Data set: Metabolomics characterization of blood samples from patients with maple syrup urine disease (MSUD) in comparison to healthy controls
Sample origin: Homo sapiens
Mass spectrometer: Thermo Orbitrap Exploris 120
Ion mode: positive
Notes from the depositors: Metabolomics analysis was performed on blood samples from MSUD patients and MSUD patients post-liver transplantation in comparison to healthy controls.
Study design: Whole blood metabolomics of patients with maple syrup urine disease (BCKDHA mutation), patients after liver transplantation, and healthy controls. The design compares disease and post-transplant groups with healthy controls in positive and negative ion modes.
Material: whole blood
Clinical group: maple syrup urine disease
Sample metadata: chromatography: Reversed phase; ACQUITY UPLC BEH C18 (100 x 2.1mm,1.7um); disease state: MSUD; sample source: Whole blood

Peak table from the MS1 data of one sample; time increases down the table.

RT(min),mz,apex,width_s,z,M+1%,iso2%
1.70,557.264,2.2e5,3,-,-,-
1.70,206.081,2.1e5,2,-,-,-
1.70,512.206,2.0e5,2,-,-,-
1.70,314.233,9.5e5,3,1,18,-
1.70,118.086,8.6e5,19,-,-,-
1.70,333.144,8.0e5,4,-,-,-
1.70,240.087,7.5e5,3,-,-,-
1.70,255.123,4.5e5,4,-,-,-
1.70,441.246,3.8e5,3,-,-,-
1.70,272.149,3.2e5,4,-,-,-
1.70,304.175,3.2e5,5,-,-,-
1.70,197.117,3.1e5,9,-,-,-
1.70,179.107,3.0e5,9,-,-,-
1.70,213.112,3.0e5,4,-,-,-
1.70,334.186,2.6e5,8,-,-,-
1.70,585.318,2.2e5,3,-,-,-
1.70,201.112,1.9e5,3,-,-,-
1.70,576.294,1.8e5,6,-,-,-
1.70,246.243,1.8e5,2,-,-,-
1.71,476.242,7.3e5,3,1,25,-
1.71,615.180,6.8e5,2,1,42,-
1.71,199.169,3.9e5,3,-,-,-
1.71,225.112,3.7e5,6,-,-,-
1.71,933.119,3.3e5,4,-,-,-
1.71,123.081,3.2e5,11,-,-,-
1.71,267.043,3.0e5,3,-,-,-
1.71,524.262,2.7e5,2,-,-,-
1.71,302.160,2.2e5,6,-,-,-
1.71,397.184,2.1e5,5,-,-,-
1.71,337.126,1.9e5,2,-,-,-
1.71,592.324,1.8e5,5,-,-,-
1.71,369.132,1.7e5,2,-,-,-
1.71,383.169,1.5e5,2,-,-,-
1.71,364.233,1.4e5,6,-,-,-
1.71,235.092,9.4e5,11,-,-,-
1.71,274.165,8.7e5,3,-,-,-
1.71,271.154,3.1e5,6,-,-,-
1.71,500.242,2.8e5,3,-,-,-
1.71,167.107,2.5e5,7,-,-,-
1.71,158.060,2.4e5,6,-,-,-
1.71,409.220,2.0e5,8,-,-,-
1.71,279.120,2.0e5,3,-,-,-
1.71,348.202,2.0e5,8,-,-,-
1.71,409.183,1.8e5,6,-,-,-
1.71,351.141,1.7e5,5,-,-,-
1.71,280.191,1.6e5,2,-,-,-
1.72,316.248,8.8e5,3,1,22,-
1.72,544.269,5.0e5,3,-,-,-
1.72,488.242,4.6e5,3,-,-,-
1.72,242.102,4.2e5,2,-,-,-
1.72,257.138,3.7e5,5,-,-,-
1.72,110.522,3.5e5,3,-,-,-
1.72,427.173,3.2e5,3,-,-,-
1.72,212.128,3.1e5,2,-,-,-
1.72,193.122,2.9e5,9,-,-,-
1.72,933.177,2.8e5,3,-,-,-
1.72,165.091,2.4e5,5,-,-,-
1.72,346.186,2.3e5,5,-,-,-
1.72,286.165,2.3e5,5,-,-,-
1.72,246.170,2.3e5,3,-,-,-
1.72,276.144,2.2e5,4,-,-,-
1.72,365.157,2.0e5,4,-,-,-
1.72,304.212,1.9e5,9,-,-,-
1.72,437.215,1.8e5,9,-,-,-
1.72,352.233,1.7e5,2,-,-,-
1.72,343.175,1.6e5,4,-,-,-
1.72,211.133,5.5e5,9,-,-,-
1.72,288.181,3.7e5,5,-,-,-
1.72,239.128,3.4e5,7,-,-,-
1.72,345.227,3.3e5,4,-,-,-
1.72,526.258,3.2e5,4,-,-,-
1.72,439.230,2.8e5,5,-,-,-
1.72,175.034,2.2e5,3,-,-,-
1.72,390.212,2.1e5,4,-,-,-
1.72,309.206,1.8e5,17,-,-,-
1.72,672.316,1.6e5,4,-,-,-
1.72,388.197,1.6e5,6,-,-,-
1.72,264.196,1.4e5,2,-,-,-
1.72,196.097,1.4e5,2,-,-,-
1.73,367.209,5.7e5,4,-,-,-
1.73,309.227,4.5e5,3,-,-,-
1.73,283.154,4.3e5,7,-,-,-
1.73,550.278,4.0e5,6,-,-,-
1.73,332.207,3.8e5,8,-,-,-
1.73,223.133,2.8e5,11,-,-,-
1.73,383.183,2.0e5,10,-,-,-
1.73,112.520,1.9e5,5,-,-,-
1.73,423.199,1.8e5,8,-,-,-
1.73,455.226,1.8e5,5,-,-,-
1.73,404.228,1.8e5,4,-,-,-
1.73,434.275,1.7e5,6,-,-,-
1.73,416.228,1.5e5,7,-,-,-
1.73,151.112,1.4e5,13,-,-,-
1.73,426.169,1.2e6,3,-,-,-
1.73,110.522,3.9e5,1,-,-,-
1.73,327.217,3.2e5,5,-,-,-
1.73,514.222,3.0e5,3,-,-,-
1.73,241.143,2.8e5,9,-,-,-
1.73,207.159,2.7e5,4,-,-,-
1.73,146.060,2.6e5,3,-,-,-
